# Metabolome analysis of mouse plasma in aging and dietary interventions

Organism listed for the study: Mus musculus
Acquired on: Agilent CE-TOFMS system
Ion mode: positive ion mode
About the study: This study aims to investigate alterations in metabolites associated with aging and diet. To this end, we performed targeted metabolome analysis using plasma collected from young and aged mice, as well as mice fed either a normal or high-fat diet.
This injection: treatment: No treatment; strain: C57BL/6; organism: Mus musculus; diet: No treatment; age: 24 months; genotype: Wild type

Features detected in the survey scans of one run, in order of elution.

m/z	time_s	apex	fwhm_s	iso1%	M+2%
67.162	556	3.9e3	9	-	-
66.936	557	3.4e3	5	-	-
67.371	557	2.5e3	6	-	-
153.035	558	6.4e3	7	-	-
66.343	558	6.6e3	6	-	-
165.063	558	6.0e3	18	-	-
197.229	558	2.2e3	12	-	-
457.354	560	2.7e3	12	-	-
67.498	560	2.4e3	5	-	-
66.024	560	8.7e3	11	-	-
64.942	562	2.4e3	7	-	-
93.089	562	4.0e3	4	-	-
197.224	562	2.2e3	9	-	-
93.051	563	5.0e3	63	-	-
377.323	563	2.8e3	9	-	-
66.230	564	8.3e3	5	-	-
153.031	564	6.7e3	4	-	-
97.171	564	5.6e3	35	-	-
83.149	564	2.7e3	25	-	-
135.024	566	3.2e3	7	-	-
117.009	566	2.9e3	15	-	-
101.013	566	2.2e3	4	-	-
107.069	567	4.0e3	21	-	-
64.817	568	2.1e3	7	-	-
164.985	568	2.7e3	28	-	-
101.009	568	2.4e3	35	-	-
457.347	569	2.9e3	6	-	-
153.035	571	6.7e3	6	-	-
66.743	571	4.0e3	9	-	-
91.040	572	5.1e3	327	-	-
87.081	575	2.8e3	42	-	-
316.287	576	3.0e3	469	-	-
129.029	578	7.8e3	38	-	-
66.437	578	5.7e3	4	-	-
66.870	578	3.7e3	5	-	-
93.089	579	4.1e3	7	-	-
197.230	580	2.3e3	21	-	-
64.868	580	2.2e3	7	-	-
162.991	581	4.4e3	38	-	-
151.095	581	4.4e3	81	-	-
165.063	582	6.2e3	16	-	-
129.033	582	7.2e3	8	-	-
377.330	583	3.2e3	76	-	-
107.069	584	3.9e3	24	-	-
68.020	584	4.4e3	21	-	-
267.229	584	2.5e3	20	-	-
66.804	586	3.6e3	3	-	-
66.024	586	8.6e3	23	-	-
288.254	586	6.2e3	541	-	-
87.084	586	2.4e3	5	-	-
67.479	587	2.3e3	5	-	-
62.061	588	6.1e3	3	-	-
66.700	588	4.1e3	3	-	-
457.347	588	2.8e3	9	-	-
135.024	589	3.4e3	17	-	-
67.238	589	2.6e3	6	-	-
66.945	590	3.2e3	4	-	-
83.150	590	2.6e3	11	-	-
134.035	590	2.4e3	5	-	-
67.475	590	2.4e3	11	-	-
68.076	591	3.0e3	4	-	-
164.985	591	2.5e3	43	-	-
66.540	592	4.9e3	9	-	-
117.010	592	2.6e3	4	-	-
66.578	592	4.7e3	5	-	-
297.239	593	3.2e3	94	-	-
64.017	594	2.9e3	50	-	-
122.059	594	2.3e3	29	-	-
457.354	595	3.0e3	31	-	-
165.059	596	7.7e3	12	-	-
135.024	597	3.6e3	5	-	-
377.330	598	3.2e3	55	-	-
66.315	598	6.9e3	4	-	-
66.423	598	5.8e3	7	-	-
64.831	598	2.3e3	9	-	-
66.362	599	6.7e3	5	-	-
68.018	599	4.4e3	9	-	-
117.010	600	2.7e3	5	-	-
67.200	600	3.0e3	10	-	-
267.235	602	2.5e3	15	-	-
67.432	602	2.3e3	6	-	-
68.076	602	2.7e3	6	-	-
197.224	602	2.5e3	19	-	-
136.104	602	2.2e3	33	-	-
66.268	603	7.4e3	3	-	-
83.150	604	2.6e3	9	-	-
67.309	606	2.7e3	6	-	-
51.106	606	2.4e3	70	-	-
66.366	607	6.3e3	4	-	-
153.035	608	6.1e3	25	-	-
97.212	608	3.6e3	6	-	-
457.347	608	2.6e3	7	-	-
297.246	608	2.5e3	7	-	-
203.079	608	2.4e3	21	-	-
66.578	610	4.8e3	6	-	-
67.228	610	2.8e3	7	-	-
67.408	610	2.5e3	5	-	-
151.143	612	4.9e3	3	-	-
60.082	612	5.8e3	5	-	-
161.059	613	3.0e3	133	-	-
